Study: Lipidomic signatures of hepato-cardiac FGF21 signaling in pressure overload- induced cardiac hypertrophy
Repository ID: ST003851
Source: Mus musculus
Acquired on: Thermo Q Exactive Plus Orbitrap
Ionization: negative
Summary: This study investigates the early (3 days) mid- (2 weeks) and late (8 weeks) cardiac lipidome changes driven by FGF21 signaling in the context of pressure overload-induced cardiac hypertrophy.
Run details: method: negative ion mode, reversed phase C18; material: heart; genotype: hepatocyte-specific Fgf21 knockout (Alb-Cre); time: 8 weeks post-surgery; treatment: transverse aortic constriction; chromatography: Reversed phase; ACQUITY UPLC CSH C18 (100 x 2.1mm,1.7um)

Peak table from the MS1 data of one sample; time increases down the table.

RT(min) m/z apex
13.65 515.0151 6.3e4
13.65 401.0427 6.3e4
13.65 421.0119 6.2e4
13.66 710.6315 2.5e5
13.66 356.9994 8.8e4
13.66 197.9056 7.3e4
13.68 247.8988 7.1e4
13.68 301.0119 6.3e4
13.68 177.8879 6.1e4
13.68 607.0596 6.0e4
13.70 820.6449 3.1e5
13.70 190.8583 1.4e5
13.70 786.6029 1.3e5
13.70 173.8813 8.8e4
13.70 192.8554 8.4e4
13.70 195.8100 6.0e4
13.70 575.0531 6.0e4
13.70 397.0109 5.9e4
13.72 684.6155 3.9e5
13.72 242.8234 2.2e5
13.72 808.6241 1.6e5
13.72 798.5930 8.2e4
13.72 230.9867 6.3e4
13.72 170.8322 6.0e4
13.73 171.8842 2.8e5
13.73 701.6058 1.8e5
13.73 176.8583 1.8e5
13.73 210.8479 1.5e5
13.73 176.8865 8.8e4
13.73 559.0215 6.3e4
13.75 330.8576 1.6e5
13.75 219.8748 1.6e5
13.75 832.6248 1.2e5
13.75 846.6601 1.2e5
13.75 195.8543 8.9e4
13.75 615.0463 6.7e4
13.76 874.6999 2.4e5
13.76 197.8071 9.1e4
13.76 230.9881 7.9e4
13.77 335.8568 1.3e5
13.77 900.6714 1.0e5
13.77 1055.7331 9.4e4
13.77 220.9837 8.6e4
13.77 304.8661 7.8e4
13.77 202.8564 6.1e4
13.77 341.1962 5.9e4
13.78 792.5825 2.1e5
13.78 848.6957 1.5e5
13.78 836.6184 1.1e5
13.78 385.0314 6.1e4
13.78 481.0128 5.9e4
13.79 806.6083 2.5e5
13.79 668.5762 1.5e5
13.79 962.6877 1.2e5
13.79 197.8513 1.1e5
13.79 1018.7426 9.0e4
13.79 257.0051 8.8e4
13.79 216.8532 8.7e4
13.79 545.0256 6.7e4
13.79 281.0054 6.3e4
13.79 567.0280 5.9e4
13.82 885.7080 1.6e5
13.82 381.0199 7.1e4
13.82 303.0075 6.5e4
13.83 743.6362 7.0e4
13.83 175.0866 5.9e4
13.84 758.6075 2.3e5
13.84 927.6796 1.9e5
13.84 337.0298 1.1e5
13.84 401.0060 8.1e4
13.84 840.6226 7.7e4
13.84 1139.8785 7.6e4
13.86 973.6695 3.9e5
13.86 849.6638 3.2e5
13.86 799.6726 2.9e5
13.86 860.5915 2.8e5
13.86 888.6712 2.1e5
13.86 1008.6221 1.9e5
13.86 862.6550 1.8e5
13.86 808.6237 1.7e5
13.86 799.6604 1.7e5
13.86 1007.6224 1.2e5
13.86 781.6150 1.0e5
13.86 1044.8579 7.4e4
13.86 747.6105 7.0e4
13.86 363.0293 6.4e4
13.88 274.9959 6.6e4
13.89 210.8479 1.7e5
13.89 1100.7704 1.4e5
13.89 176.8583 1.4e5
13.89 495.0288 6.4e4
13.90 749.5884 3.3e5
13.90 874.6342 1.7e5
13.90 782.6074 1.6e5
13.90 451.0393 9.1e4
13.90 308.9981 7.1e4
13.90 307.0023 6.6e4
13.93 1000.7390 1.7e5
13.93 889.6748 1.4e5
13.93 259.0010 1.3e5
13.93 245.0041 8.4e4
13.93 317.0051 6.0e4
13.95 158.8848 2.7e5
13.95 176.8582 1.6e5
13.95 1026.7547 1.2e5
13.95 209.0035 8.2e4
13.95 212.9102 8.2e4
13.95 319.0025 6.4e4
13.97 682.5917 3.7e5
13.97 199.8501 2.8e5
13.97 170.9863 1.4e5
13.97 746.6149 1.2e5
13.97 581.0443 6.3e4
13.97 353.2163 6.2e4
13.98 1007.7334 3.4e5
13.98 698.6313 1.2e5
13.98 180.8894 6.5e4
13.99 203.9402 2.9e5
13.99 798.4806 1.3e5
13.99 796.4797 1.2e5
13.99 826.6347 1.1e5
13.99 938.6869 7.5e4
13.99 723.0487 6.3e4
13.99 177.8879 6.1e4
13.99 1028.8665 6.0e4
13.99 493.0496 5.9e4
14.01 176.8582 1.4e5
14.01 172.8886 8.3e4
14.01 1076.7691 8.0e4
14.01 238.9321 7.8e4
14.01 267.0064 7.7e4
14.01 403.0215 7.4e4
14.01 232.9295 7.3e4
14.01 467.0338 5.9e4
14.03 159.8837 2.9e5
14.03 800.6184 1.6e5
14.03 453.0182 7.0e4
14.04 163.8865 1.8e5
14.04 746.6105 1.0e5
14.04 385.0311 5.9e4
14.06 914.6871 3.6e5
14.06 850.6342 2.7e5
14.06 1052.7704 1.3e5
14.08 806.5983 2.5e5
14.08 862.7121 1.7e5
14.08 607.0226 6.1e4
14.08 517.0311 5.9e4
14.09 1057.7495 2.0e5
14.09 234.9292 1.3e5
14.09 221.8782 1.2e5
14.09 351.0091 1.1e5
14.09 1084.7731 6.6e4
14.10 199.8502 3.1e5
14.10 334.8555 2.3e5
14.10 201.8582 2.1e5
14.10 258.9008 1.7e5
14.10 176.8583 1.7e5
14.10 200.8504 8.1e4
14.12 160.8850 1.7e5
14.12 338.8581 1.2e5
14.13 180.9724 7.4e4
14.14 984.7442 1.6e5
14.14 826.6343 1.1e5
14.14 221.0241 6.3e4
14.16 694.6368 1.5e5
14.16 206.9719 1.0e5
14.16 304.8661 6.7e4
14.18 890.6982 6.6e4
14.19 210.8478 1.6e5
14.19 861.7065 6.2e4
14.20 188.8866 3.9e5
14.20 668.6210 1.4e5
14.20 332.8559 1.2e5
14.20 315.0077 7.2e4
14.21 240.8251 3.3e5
14.21 333.8566 1.9e5
14.23 244.8229 3.9e5
14.23 336.8563 3.3e5
14.23 176.8583 1.5e5
14.23 1028.8632 1.3e5
14.23 1125.8498 1.0e5
14.23 160.8876 5.9e4
14.24 184.8887 3.5e5
14.24 222.8777 2.8e5
14.25 200.9392 3.0e5
14.25 293.1797 1.2e5
14.25 175.8877 9.6e4
14.25 244.9035 6.0e4
14.27 712.6468 2.4e5
14.27 784.6240 9.0e4
14.27 245.0041 6.3e4
14.28 794.5982 3.6e5
14.28 670.5920 3.5e5
14.28 537.0182 6.2e4
14.30 419.0330 1.0e5
14.30 469.0295 8.5e4
14.30 543.0465 8.2e4
14.30 509.0441 6.0e4
14.30 180.9907 5.9e4
14.31 195.8543 4.1e5
